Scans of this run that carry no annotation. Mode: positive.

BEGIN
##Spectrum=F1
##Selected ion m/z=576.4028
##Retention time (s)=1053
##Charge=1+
#m/z,Intensität
184.0390,1000
576.4070,889
558.3800,220
86.0320,58
102.1050,36
284.8631,31
109.1060,30
258.1040,28
476.4081,26
413.2731,26
499.3650,24
313.0390,23
245.0311,23
393.2720,22
427.4041,22
454.3350,22
425.1991,21
END

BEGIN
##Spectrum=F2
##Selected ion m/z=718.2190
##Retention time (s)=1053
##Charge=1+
#m/z,Intensität
184.0491,1000
241.1870,414
240.1340,303
95.0320,225
222.1880,223
81.0280,209
223.1600,207
123.1110,206
197.1460,161
185.2030,118
96.1160,117
83.1161,108
196.2070,102
98.0271,98
124.1660,96
126.1390,80
84.0610,77
112.0200,64
END

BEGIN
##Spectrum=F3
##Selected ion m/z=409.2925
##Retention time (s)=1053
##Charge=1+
#m/z,Intensität
354.2380,1000
353.2280,192
197.0750,179
254.2341,136
198.0981,134
253.1711,128
179.1000,32
350.2430,30
81.0551,23
392.4610,20
END

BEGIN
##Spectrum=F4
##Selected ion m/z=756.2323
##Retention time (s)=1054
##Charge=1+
#m/z,Intensität
183.9590,1000
282.1860,134
571.6230,73
239.1791,67
124.8900,59
264.2460,43
556.0740,40
688.5710,33
81.0851,31
375.0680,31
574.0680,30
738.2590,28
184.8190,25
217.2120,23
586.6371,23
640.0320,23
738.6670,23
257.1711,23
END

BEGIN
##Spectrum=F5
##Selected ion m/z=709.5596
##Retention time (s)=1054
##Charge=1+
#m/z,Intensität
353.2380,1000
379.2260,955
691.6030,232
354.0011,34
184.0880,26
END

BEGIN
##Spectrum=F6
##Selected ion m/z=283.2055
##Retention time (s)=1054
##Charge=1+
#m/z,Intensität
142.0880,1000
88.0981,385
54.9751,128
121.1480,112
147.1550,94
175.0240,73
56.9930,63
69.0490,55
133.0840,53
97.1350,50
83.0571,49
71.0301,34
119.1160,31
95.1311,30
81.0920,24
107.1111,23
85.1060,21
135.1181,21
END

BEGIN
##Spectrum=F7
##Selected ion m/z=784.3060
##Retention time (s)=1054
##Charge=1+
#m/z,Intensität
184.0461,1000
268.2110,558
307.1761,512
310.2381,408
306.1840,375
267.1821,325
185.0680,208
183.0690,148
81.1060,140
95.1251,132
455.2860,96
602.4020,93
399.2480,89
465.4271,82
495.7370,73
119.0190,71
151.0580,66
542.4141,65
END

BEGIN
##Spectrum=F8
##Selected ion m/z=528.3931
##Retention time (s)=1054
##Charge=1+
#m/z,Intensität
184.0780,1000
104.1131,797
510.3930,249
89.0320,39
133.0621,36
345.2930,35
267.2511,34
59.9720,29
493.3690,27
258.0081,26
475.5280,25
184.9920,24
457.1750,24
151.1070,23
135.0750,22
94.9991,21
END

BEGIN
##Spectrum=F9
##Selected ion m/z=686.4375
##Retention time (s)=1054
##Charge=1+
#m/z,Intensität
503.4240,1000
627.4550,783
184.0081,495
571.6450,201
355.2940,98
360.9420,96
86.0571,94
341.3501,89
356.1911,73
146.9900,59
340.3761,57
481.5381,55
357.1550,52
354.2711,50
358.9890,48
413.2600,47
342.3180,46
431.1130,43
END

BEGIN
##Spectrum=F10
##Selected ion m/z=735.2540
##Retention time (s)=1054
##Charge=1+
#m/z,Intensität
239.1780,1000
238.2500,589
183.9581,500
379.1880,492
717.5920,291
349.2341,193
140.0181,151
184.9880,118
81.0340,81
141.0701,81
154.1240,76
405.4911,74
126.1120,71
542.5200,69
675.4790,68
212.1521,66
222.1320,66
183.1370,65
END

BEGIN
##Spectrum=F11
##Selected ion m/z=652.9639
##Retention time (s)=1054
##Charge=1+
#m/z,Intensität
553.0050,1000
511.0190,763
468.8460,636
525.8790,488
584.9250,347
426.7411,269
384.7640,247
483.8320,245
593.3630,162
441.8340,104
356.7040,82
357.0710,82
635.3300,80
514.8900,77
522.9841,70
454.9900,69
399.7890,67
485.2961,66
END

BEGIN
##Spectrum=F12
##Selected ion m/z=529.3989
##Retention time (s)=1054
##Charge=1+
#m/z,Intensität
184.0961,1000
104.0751,763
511.4760,196
86.0691,47
346.3791,31
258.0970,27
END

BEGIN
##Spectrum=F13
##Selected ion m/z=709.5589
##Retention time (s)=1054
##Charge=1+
#m/z,Intensität
380.3210,1000
354.2411,971
692.5231,934
353.2801,927
379.3900,718
184.0880,242
527.3680,165
639.6060,129
74.0471,105
692.9921,101
621.5400,92
201.0470,87
118.9780,75
527.7490,72
379.9480,69
384.3870,55
651.2480,53
273.2710,52
END

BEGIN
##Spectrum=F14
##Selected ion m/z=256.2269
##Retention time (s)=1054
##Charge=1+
#m/z,Intensität
256.2281,1000
95.0770,406
68.9811,326
97.0611,195
109.1141,193
83.0421,175
54.9151,149
66.9020,142
121.1100,130
56.9910,110
111.0860,90
123.1070,86
88.0880,83
133.1520,72
203.2250,64
238.1461,60
135.1071,59
71.0711,57
END

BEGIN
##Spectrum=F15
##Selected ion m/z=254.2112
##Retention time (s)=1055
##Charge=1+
#m/z,Intensität
95.0321,1000
81.0350,771
121.1070,683
109.0410,613
66.9560,564
135.0921,428
93.0910,382
68.9850,351
123.1190,276
56.9651,267
107.0440,251
79.1141,228
83.0390,222
54.9531,209
119.1210,196
201.1410,184
97.0201,159
145.0451,153
END

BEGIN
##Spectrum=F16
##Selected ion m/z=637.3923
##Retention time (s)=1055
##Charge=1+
#m/z,Intensität
581.2451,1000
525.1210,371
491.3751,331
463.2661,220
381.2190,156
393.1430,103
469.2161,84
337.1280,75
183.9960,65
577.4261,61
353.1600,58
169.0080,34
525.5490,30
197.0570,26
147.1100,24
295.0270,22
463.6920,22
509.2261,21
END

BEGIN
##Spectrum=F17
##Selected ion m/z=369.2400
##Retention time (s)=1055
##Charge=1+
#m/z,Intensität
312.3700,1000
102.0780,485
299.0420,267
148.9821,246
167.0161,203
103.0561,169
327.0951,105
84.0881,94
85.1090,43
281.0970,41
56.9881,26
END

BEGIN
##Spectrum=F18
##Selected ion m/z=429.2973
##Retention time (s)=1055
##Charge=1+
#m/z,Intensität
358.9740,1000
203.1080,621
204.1030,495
205.1171,390
72.9331,260
139.0641,240
140.1321,216
149.0030,216
91.0310,199
167.0381,178
132.9821,163
341.0240,159
71.0831,159
99.0970,155
186.1810,154
185.0380,153
121.0940,149
56.9590,141
END

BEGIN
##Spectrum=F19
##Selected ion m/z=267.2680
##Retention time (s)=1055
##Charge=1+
#m/z,Intensität
56.9951,1000
71.0480,773
94.9560,708
109.0670,631
81.1100,606
69.0070,479
83.1110,382
97.1100,327
123.1100,285
54.9650,281
85.0651,250
99.1200,240
67.0050,211
249.1160,192
197.1810,165
137.1020,165
225.1400,157
121.0880,138
END

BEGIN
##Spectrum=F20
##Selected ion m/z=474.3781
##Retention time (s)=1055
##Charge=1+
#m/z,Intensität
439.3630,1000
355.2291,611
299.2810,435
215.2140,386
95.0471,248
159.0301,151
456.3230,94
123.1250,93
140.9971,60
418.2240,59
81.0670,56
202.9580,55
225.1991,51
216.0111,51
411.2650,47
119.0100,45
70.9920,42
313.2650,40
END

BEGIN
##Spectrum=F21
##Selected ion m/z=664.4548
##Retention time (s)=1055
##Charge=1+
#m/z,Intensität
183.9841,1000
185.0540,261
542.5620,150
336.2870,144
186.0161,82
86.0330,49
613.4720,49
631.4070,27
95.0070,25
648.4810,21
353.1940,21
END

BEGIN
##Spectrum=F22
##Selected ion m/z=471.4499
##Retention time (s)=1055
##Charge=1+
#m/z,Intensität
471.4460,1000
371.4190,311
370.3751,200
369.3840,106
313.3010,60
234.1871,53
314.2680,48
330.2880,40
331.2930,32
312.2920,30
453.3060,22
61.9871,17
329.2920,17
85.0650,16
84.0660,14
185.1120,11
123.0740,11
95.0630,11
END

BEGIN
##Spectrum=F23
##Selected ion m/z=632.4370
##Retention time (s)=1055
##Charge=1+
#m/z,Intensität
469.3800,1000
213.1071,488
441.3590,266
359.2520,251
632.4330,231
185.0990,195
313.3101,135
597.3810,107
231.1810,88
157.0001,75
183.9740,72
175.0211,64
341.1630,55
111.0340,48
83.0400,41
239.1340,40
118.9901,29
123.0561,21
END

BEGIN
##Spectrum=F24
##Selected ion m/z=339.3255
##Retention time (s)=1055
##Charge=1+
#m/z,Intensität
283.1761,1000
57.0020,111
69.0160,110
83.0540,105
97.0971,103
121.1050,86
81.0540,74
175.0970,68
135.0921,55
54.9711,54
111.1161,48
147.1080,48
71.0670,43
67.0411,35
107.0990,30
265.3030,28
85.0620,28
149.0910,26
END

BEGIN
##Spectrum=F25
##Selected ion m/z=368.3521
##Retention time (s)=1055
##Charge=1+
#m/z,Intensität
311.3850,1000
END

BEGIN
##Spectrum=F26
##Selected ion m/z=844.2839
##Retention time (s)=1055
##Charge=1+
#m/z,Intensität
743.2850,1000
742.1900,346
684.9550,258
684.1650,161
799.2861,156
656.1720,134
827.7000,114
571.0670,110
655.1440,101
558.0981,92
783.0700,86
799.6741,73
771.1250,72
184.0030,70
340.3470,70
625.9660,69
685.4580,69
755.2160,68
END

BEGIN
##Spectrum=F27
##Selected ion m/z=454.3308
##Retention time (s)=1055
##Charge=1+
#m/z,Intensität
330.3231,1000
329.3170,859
313.2560,583
61.9680,419
312.2680,414
69.0030,227
328.2431,181
165.0340,175
436.2281,157
340.3441,138
169.0730,135
123.1460,135
83.0881,131
127.0300,128
437.3430,123
311.2900,116
401.3540,114
284.2401,95
END

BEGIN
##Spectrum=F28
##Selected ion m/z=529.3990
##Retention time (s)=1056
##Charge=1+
#m/z,Intensität
184.0661,1000
104.1431,728
512.4681,256
185.0690,240
105.0731,218
86.0471,58
471.3800,49
347.3011,34
END

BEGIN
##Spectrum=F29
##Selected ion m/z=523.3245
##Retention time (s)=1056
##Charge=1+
#m/z,Intensität
184.0750,1000
104.0691,716
463.3491,481
185.0910,283
505.4701,216
105.0201,175
365.2890,69
86.0360,60
403.2810,53
381.2671,45
END

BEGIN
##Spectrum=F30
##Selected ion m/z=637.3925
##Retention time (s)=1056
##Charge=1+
#m/z,Intensität
582.3130,1000
526.2010,357
492.3491,212
184.0180,155
393.0620,143
585.4260,128
581.2250,119
464.2640,101
567.4150,94
337.0820,76
525.1760,70
470.2620,62
394.1860,57
202.9900,54
308.1830,52
353.1370,44
382.1680,44
492.9550,42
END

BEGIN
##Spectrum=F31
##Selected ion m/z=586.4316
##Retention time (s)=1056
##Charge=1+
#m/z,Intensität
439.3210,1000
327.2130,669
411.3440,578
104.0721,286
95.0810,245
67.0011,82
113.0550,80
256.1740,78
533.3030,71
109.0940,70
85.1040,65
123.0960,60
141.0260,56
568.3340,45
353.2750,42
341.0730,41
86.0341,38
159.1031,35
END

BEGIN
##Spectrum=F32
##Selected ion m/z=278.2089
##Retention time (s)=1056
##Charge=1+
#m/z,Intensität
236.2030,1000
59.9681,667
222.2140,648
56.9460,601
123.0810,472
160.0460,391
137.0981,382
109.0790,375
218.0360,353
124.0340,296
260.0340,294
94.9480,282
159.0660,231
260.8961,229
109.9701,210
219.0770,210
84.0410,205
139.9701,195
END

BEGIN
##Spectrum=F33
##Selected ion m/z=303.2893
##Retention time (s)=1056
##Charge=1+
#m/z,Intensität
56.9831,1000
71.0430,529
107.0380,379
89.0400,369
81.0551,325
135.0701,306
123.1100,262
149.1070,258
109.0740,258
95.0630,247
257.1891,242
121.0240,218
201.1040,212
99.0650,210
144.9700,199
202.0780,190
285.3060,181
97.0790,168
END

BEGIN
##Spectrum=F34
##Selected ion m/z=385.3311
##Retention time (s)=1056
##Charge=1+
#m/z,Intensität
225.0110,1000
239.0910,407
221.1451,354
299.0790,244
339.3531,214
149.0110,206
166.9640,167
73.0411,166
227.0050,156
91.0970,146
99.0650,131
295.1220,124
95.0820,96
56.9701,73
123.0950,72
102.0881,68
81.0800,67
349.2420,66
END

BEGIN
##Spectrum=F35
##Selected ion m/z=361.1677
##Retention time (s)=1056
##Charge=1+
#m/z,Intensität
228.9440,1000
279.1040,356
295.0800,208
212.9560,195
214.9600,182
305.1811,146
197.0090,141
249.0470,126
128.9410,121
343.0531,91
123.1020,80
231.0051,70
281.0380,67
149.0440,66
81.0600,63
56.9611,63
198.9801,62
163.1180,61
END

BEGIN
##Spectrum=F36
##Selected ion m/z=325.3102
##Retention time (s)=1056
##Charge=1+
#m/z,Intensität
57.0111,1000
95.1040,768
69.0161,653
83.0710,649
269.2151,578
81.0920,492
97.0630,489
123.1521,469
109.0810,422
71.0711,409
54.9190,297
135.0561,295
93.0660,291
283.1720,284
307.0900,279
67.0200,254
121.0660,210
213.0431,201
END

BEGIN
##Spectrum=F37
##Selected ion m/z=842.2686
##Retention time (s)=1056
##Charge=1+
#m/z,Intensität
741.3090,1000
755.2570,769
825.3400,755
771.3500,463
263.1301,346
321.2331,346
797.4451,331
755.6570,329
488.1451,327
369.1720,327
784.5811,285
629.0400,275
614.2380,274
669.2801,272
785.0410,258
713.5340,240
328.3360,238
424.3800,236
END

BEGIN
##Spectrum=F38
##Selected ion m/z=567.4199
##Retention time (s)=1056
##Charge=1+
#m/z,Intensität
237.1440,1000
133.0631,864
549.4730,807
485.3220,657
508.3910,609
104.0520,554
507.2950,473
353.3951,444
123.0831,435
513.2690,403
209.1310,355
94.9900,348
213.1541,343
135.0781,341
145.1800,330
119.1130,329
147.1021,315
109.0940,315
END

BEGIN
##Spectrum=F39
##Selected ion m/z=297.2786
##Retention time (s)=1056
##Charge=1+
#m/z,Intensität
227.0750,1000
56.9791,363
69.0181,321
279.1981,300
225.0331,293
133.1600,256
81.0090,255
83.0291,249
283.0680,240
73.0310,234
54.9511,234
71.0311,217
91.0240,199
226.1170,172
111.1271,171
95.0891,162
229.0350,156
97.0560,152
END

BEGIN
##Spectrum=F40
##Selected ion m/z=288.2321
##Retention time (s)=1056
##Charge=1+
#m/z,Intensität
253.0941,1000
169.0450,556
270.0900,440
69.0650,278
81.0670,265
123.0320,260
183.0650,246
148.9921,222
111.1370,216
82.9640,203
271.2151,178
54.9040,162
124.0750,160
107.0671,158
119.0200,156
121.0721,148
214.1360,144
133.9651,132
END

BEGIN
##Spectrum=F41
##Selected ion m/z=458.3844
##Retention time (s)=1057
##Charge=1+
#m/z,Intensität
127.0950,1000
308.3841,141
203.0681,91
109.1251,73
56.8980,41
441.3620,40
265.2470,29
385.2000,28
199.0580,28
85.0831,27
71.0190,27
315.1641,27
402.1490,27
423.3250,26
185.0830,26
325.2671,24
181.0691,23
END

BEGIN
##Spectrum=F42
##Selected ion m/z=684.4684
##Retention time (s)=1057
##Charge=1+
#m/z,Intensität
340.3530,1000
354.2510,932
353.2520,805
359.0540,146
123.0991,104
429.1581,101
283.3250,99
625.4620,87
355.0540,80
501.3300,64
366.3660,54
102.1100,38
145.1440,34
239.1451,34
299.0430,32
422.4571,26
225.0860,26
73.0580,22
END

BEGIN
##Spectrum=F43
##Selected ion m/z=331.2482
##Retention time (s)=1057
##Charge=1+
#m/z,Intensität
57.0710,1000
313.2851,578
95.1180,548
85.0670,454
109.0780,343
81.0851,323
83.0971,303
97.1301,223
69.0620,190
123.0981,163
67.0161,150
257.2271,126
239.1270,118
137.0901,76
55.0150,74
111.1330,65
99.0350,56
331.2440,48
END

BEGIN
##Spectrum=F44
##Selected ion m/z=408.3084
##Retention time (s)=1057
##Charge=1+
#m/z,Intensität
353.2061,1000
253.1720,272
197.1080,249
81.0620,62
179.1381,52
391.4710,48
109.1230,42
95.0611,41
97.0601,35
123.1200,35
229.0320,31
251.2440,30
165.0870,29
297.1110,25
349.3671,21
363.2250,21
83.0431,21
71.0341,20
END

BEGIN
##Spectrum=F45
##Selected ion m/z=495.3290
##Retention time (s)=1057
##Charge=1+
#m/z,Intensität
283.2680,1000
184.0630,435
104.0970,293
135.0150,245
353.1120,87
476.4960,40
476.1100,38
346.2220,33
86.0930,33
357.3700,33
122.9801,29
394.4160,28
148.8470,26
247.2570,25
357.0190,24
121.0681,24
477.2340,23
149.1550,21
END

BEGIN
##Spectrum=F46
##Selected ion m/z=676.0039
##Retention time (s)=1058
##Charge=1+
#m/z,Intensität
552.0551,1000
467.9041,659
510.0230,563
383.7280,535
425.7890,520
524.9360,470
355.7680,309
482.9910,266
440.7310,265
399.7430,154
184.1070,139
399.0390,136
384.1260,124
94.9980,92
370.7840,87
510.6240,80
80.9501,79
583.9211,71
END

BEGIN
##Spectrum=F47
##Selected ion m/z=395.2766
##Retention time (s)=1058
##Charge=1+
#m/z,Intensität
395.2780,1000
377.2500,114
283.1550,104
339.1140,98
359.3981,57
95.0060,55
362.3530,48
109.0300,44
111.0591,43
311.1640,41
335.1220,40
151.0660,40
97.0360,38
121.0380,38
56.9880,38
149.1440,36
128.1430,35
81.0750,35
END

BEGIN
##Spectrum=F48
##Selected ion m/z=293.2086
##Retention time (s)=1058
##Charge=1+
#m/z,Intensität
221.0750,1000
203.0481,494
161.0701,441
165.0700,195
123.0670,193
157.0480,132
101.0220,92
124.0050,81
238.0890,72
174.9971,71
148.9470,70
247.9690,63
171.1450,61
95.0510,60
179.0140,53
206.1080,49
71.0520,48
164.0920,47
END

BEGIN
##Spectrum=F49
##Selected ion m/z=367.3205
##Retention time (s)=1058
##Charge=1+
#m/z,Intensität
197.0480,1000
311.2701,454
349.2400,239
95.1021,208
57.0400,200
109.1280,160
81.0931,148
97.1210,142
69.0641,134
71.0310,128
135.0840,127
83.0871,120
255.0800,114
123.1101,108
59.0080,106
85.0490,101
121.1011,98
293.1801,92
END

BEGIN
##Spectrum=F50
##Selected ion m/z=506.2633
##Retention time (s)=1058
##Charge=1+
#m/z,Intensität
471.2520,1000
86.0670,680
184.0480,577
447.3541,411
453.2770,397
489.2500,338
488.6700,239
253.0081,232
83.0080,219
236.8090,219
315.3690,205
222.0120,204
85.0731,171
234.9521,160
488.2970,159
104.1310,158
97.0421,156
71.0100,154
END

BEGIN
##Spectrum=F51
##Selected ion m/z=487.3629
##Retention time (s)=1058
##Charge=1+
#m/z,Intensität
346.4041,1000
339.3210,263
131.1470,198
431.2610,180
469.4490,169
174.1091,146
375.1760,138
341.3831,129
146.8851,112
56.9050,82
128.9541,78
183.1400,75
61.9680,68
149.0480,58
95.0570,55
315.3410,55
313.2350,55
156.1130,54
END

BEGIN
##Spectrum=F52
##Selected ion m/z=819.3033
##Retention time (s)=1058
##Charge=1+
#m/z,Intensität
280.2430,1000
324.1631,748
306.2040,547
281.2620,300
183.9280,181
184.2390,166
121.0670,72
95.0581,70
784.4380,68
559.5961,68
250.0670,58
109.1161,55
449.4250,52
207.0830,51
309.1400,49
114.1240,48
147.0420,47
323.0821,44
END

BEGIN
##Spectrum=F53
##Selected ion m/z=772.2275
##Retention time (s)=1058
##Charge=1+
#m/z,Intensität
294.2150,1000
239.1671,713
225.0130,697
682.2391,668
612.0360,661
299.1111,650
626.1000,575
221.0660,525
725.2010,504
754.2300,452
556.9041,439
668.0491,415
598.0671,366
696.0800,361
295.1030,355
95.0760,350
149.1210,309
184.0710,299
END

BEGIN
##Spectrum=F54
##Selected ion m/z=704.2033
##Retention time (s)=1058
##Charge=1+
#m/z,Intensität
184.0721,1000
226.2090,923
183.2141,880
113.1000,256
85.1210,199
109.0980,158
208.2101,117
123.1090,81
81.0400,62
182.1480,57
185.0051,56
142.0460,52
83.0670,50
66.9780,45
114.0580,43
165.0620,32
86.0541,28
111.9691,28
END

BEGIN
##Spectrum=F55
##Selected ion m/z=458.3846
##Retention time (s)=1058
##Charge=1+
#m/z,Intensität
127.1090,1000
403.2320,950
225.0650,908
239.0551,802
299.0580,673
166.9841,561
148.9541,536
381.3770,517
221.1120,510
347.1090,477
203.1680,367
128.1110,349
109.0790,173
72.9740,167
91.0250,166
313.1880,146
295.1310,137
369.0150,135
END

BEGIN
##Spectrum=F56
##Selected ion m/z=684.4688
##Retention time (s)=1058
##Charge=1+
#m/z,Intensität
341.3560,1000
570.6151,848
340.2831,833
123.0920,163
355.1870,156
360.0360,156
283.3360,149
358.9580,135
284.1780,110
430.1140,104
354.3750,89
225.1520,73
340.7520,71
356.0170,69
626.2510,62
184.0560,60
81.0201,53
144.9871,50
END

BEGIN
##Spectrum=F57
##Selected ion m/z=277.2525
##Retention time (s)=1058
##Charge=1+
#m/z,Intensität
235.1540,1000
56.8901,708
221.1440,638
95.0910,374
123.1391,349
156.9870,329
161.1301,296
179.1090,249
165.1260,243
109.0610,235
259.1630,231
159.1140,230
97.0630,193
133.0830,191
83.0191,187
137.1700,168
147.0721,167
69.0090,159
END

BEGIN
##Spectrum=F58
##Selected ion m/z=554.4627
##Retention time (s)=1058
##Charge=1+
#m/z,Intensität
454.3580,1000
554.4670,859
340.3870,638
353.6790,377
341.3940,284
123.1200,283
202.1600,241
284.2080,230
88.9850,208
133.0560,182
453.7760,163
485.2650,160
283.2570,137
486.2570,93
312.8430,91
501.4910,86
285.1470,78
81.0830,78
END

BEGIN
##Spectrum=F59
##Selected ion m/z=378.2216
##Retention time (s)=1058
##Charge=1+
#m/z,Intensität
105.0321,1000
274.1081,214
196.1350,75
336.1140,38
81.1060,30
273.1450,27
194.0861,24
300.0660,23
322.2840,21
END

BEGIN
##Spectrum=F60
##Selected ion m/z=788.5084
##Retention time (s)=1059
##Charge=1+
#m/z,Intensität
184.0441,1000
280.2851,718
788.5040,287
324.2990,241
238.2130,213
306.2201,208
284.2180,144
95.0880,144
282.1920,127
309.1931,118
292.3101,113
266.2361,102
81.0690,89
109.0141,77
97.0500,76
240.2470,64
270.2511,58
165.0690,53
END

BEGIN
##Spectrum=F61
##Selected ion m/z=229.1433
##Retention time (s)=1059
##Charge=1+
#m/z,Intensität
100.0861,1000
68.9660,175
108.0970,127
54.9140,117
114.9981,111
114.0400,99
95.0810,83
56.9831,78
82.9770,73
150.9980,73
87.9610,64
159.0781,57
145.0451,56
105.0940,53
109.1470,52
67.0820,52
97.1190,50
201.1030,48
END

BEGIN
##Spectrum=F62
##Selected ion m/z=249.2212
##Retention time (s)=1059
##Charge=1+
#m/z,Intensität
56.9781,1000
232.1120,807
81.0550,734
204.1780,553
95.1330,432
101.0700,354
105.0060,305
108.1371,281
96.0431,263
106.9801,253
81.9600,216
119.1571,215
58.0830,207
222.1061,206
71.0770,191
79.0381,185
193.0401,175
133.0790,165
END

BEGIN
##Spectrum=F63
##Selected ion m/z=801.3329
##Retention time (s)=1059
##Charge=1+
#m/z,Intensität
280.2510,1000
306.2150,496
324.2480,249
281.2870,98
184.0880,73
263.2271,65
95.1261,60
109.1180,55
784.2370,52
267.2590,50
81.0440,41
268.1691,41
288.2810,40
224.0920,36
137.1290,36
121.0910,35
123.0420,34
92.9600,33
END

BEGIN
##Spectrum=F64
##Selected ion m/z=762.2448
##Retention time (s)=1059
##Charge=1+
#m/z,Intensität
238.1850,1000
284.2370,757
240.2090,434
248.1841,226
266.2090,220
140.0630,137
154.1140,131
126.1080,116
112.1200,105
168.1371,104
95.1121,102
98.0670,96
182.1860,89
81.0780,64
149.1530,43
135.1431,41
83.1040,41
222.1830,40
END

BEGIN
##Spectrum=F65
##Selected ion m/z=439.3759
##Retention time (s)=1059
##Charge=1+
#m/z,Intensität
404.3590,1000
379.3410,393
95.0251,254
346.3760,238
272.2891,139
81.0470,124
403.3670,102
133.0910,85
109.1300,82
421.2470,69
85.0920,68
70.9930,67
123.0590,67
83.0270,67
121.1010,57
67.0580,52
57.0130,49
125.1370,48
END

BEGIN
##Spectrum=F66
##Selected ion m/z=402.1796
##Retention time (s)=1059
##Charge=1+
#m/z,Intensität
226.0511,1000
296.1520,945
99.0451,811
225.0090,764
240.1260,730
222.0461,536
239.0480,468
221.1050,407
300.0421,334
347.1580,328
149.0071,312
171.1630,302
99.9911,243
166.9660,240
295.0121,210
299.0731,207
73.0160,197
226.9830,172
END

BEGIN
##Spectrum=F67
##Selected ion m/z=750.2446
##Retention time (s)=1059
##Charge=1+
#m/z,Intensität
183.9680,1000
83.0821,491
387.3050,459
199.1900,441
386.2291,426
140.1611,374
69.0120,356
692.3640,307
201.1581,303
97.0630,299
491.4940,256
69.9810,243
388.4760,234
113.1010,233
568.5460,227
658.1100,221
490.4640,189
368.1481,183
END

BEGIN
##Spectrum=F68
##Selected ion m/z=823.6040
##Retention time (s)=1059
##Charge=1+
#m/z,Intensität
341.2610,1000
340.3481,1000
625.5521,410
342.2241,327
285.2130,213
284.2290,211
624.5770,182
202.0551,176
183.9990,161
123.1341,156
341.7350,124
124.1530,102
625.8680,87
402.0960,85
367.4100,83
404.2661,82
403.1651,80
283.2480,77
END

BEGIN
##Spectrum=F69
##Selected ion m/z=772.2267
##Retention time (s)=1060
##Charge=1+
#m/z,Intensität
252.2330,1000
278.3010,281
184.0291,268
239.1440,153
277.9710,136
81.0500,131
466.8491,128
299.1000,123
235.1400,119
225.0980,118
508.8421,117
271.2150,100
111.1280,94
152.1081,88
221.2640,87
296.0881,86
756.2120,85
82.9980,82
END

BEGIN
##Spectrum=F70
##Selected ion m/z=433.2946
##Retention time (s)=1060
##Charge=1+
#m/z,Intensität
377.2751,1000
119.1320,436
321.1890,206
149.0291,202
135.1301,159
85.0451,123
123.1420,89
415.3351,88
141.0520,88
57.0601,84
363.0690,83
136.0720,76
283.2260,47
265.0670,46
73.0200,43
361.1090,42
81.0740,38
69.0311,32
END

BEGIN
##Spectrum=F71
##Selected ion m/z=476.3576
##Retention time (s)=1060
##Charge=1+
#m/z,Intensität
238.9940,1000
381.3181,844
299.0440,826
225.0331,766
221.1040,685
295.1411,680
369.1520,674
149.0800,494
166.9861,432
313.1270,201
117.0640,148
72.9961,147
339.2491,147
280.9500,146
226.9610,143
229.1241,135
355.0521,115
91.0410,99
END

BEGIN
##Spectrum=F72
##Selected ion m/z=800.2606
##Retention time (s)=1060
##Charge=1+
#m/z,Intensität
278.2120,1000
322.1940,655
184.0351,328
279.2860,281
261.1500,246
121.1080,217
294.2720,168
304.1690,157
95.0100,132
740.2310,119
165.0831,114
146.9220,106
492.4650,98
80.9710,97
282.3420,93
252.1610,91
186.0400,90
162.9470,89
END

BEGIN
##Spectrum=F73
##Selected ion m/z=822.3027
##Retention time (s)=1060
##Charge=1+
#m/z,Intensität
184.0621,1000
95.0930,985
80.9180,518
490.1770,425
109.0720,409
83.0290,300
344.2030,278
107.1200,262
308.1891,219
112.0910,216
734.2820,215
300.3741,211
283.0621,193
97.0360,185
178.1260,172
84.0570,161
189.0670,158
282.1870,156
END

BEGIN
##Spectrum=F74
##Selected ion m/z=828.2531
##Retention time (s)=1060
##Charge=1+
#m/z,Intensität
740.2220,1000
754.1541,562
184.0981,502
768.2840,302
465.2780,249
726.2930,196
725.9901,192
712.1830,103
428.2760,95
754.5031,93
810.4700,90
587.2100,66
603.1390,58
681.8840,55
698.0530,55
810.0570,54
623.2620,54
328.3720,53
END

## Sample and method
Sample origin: Homo sapiens
Mass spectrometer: Orbitrap Eclipse
Preparation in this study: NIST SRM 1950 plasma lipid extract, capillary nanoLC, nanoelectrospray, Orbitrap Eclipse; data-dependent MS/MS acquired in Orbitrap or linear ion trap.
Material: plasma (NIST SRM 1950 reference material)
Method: MS/MS in quadrupole linear ion trap
Study: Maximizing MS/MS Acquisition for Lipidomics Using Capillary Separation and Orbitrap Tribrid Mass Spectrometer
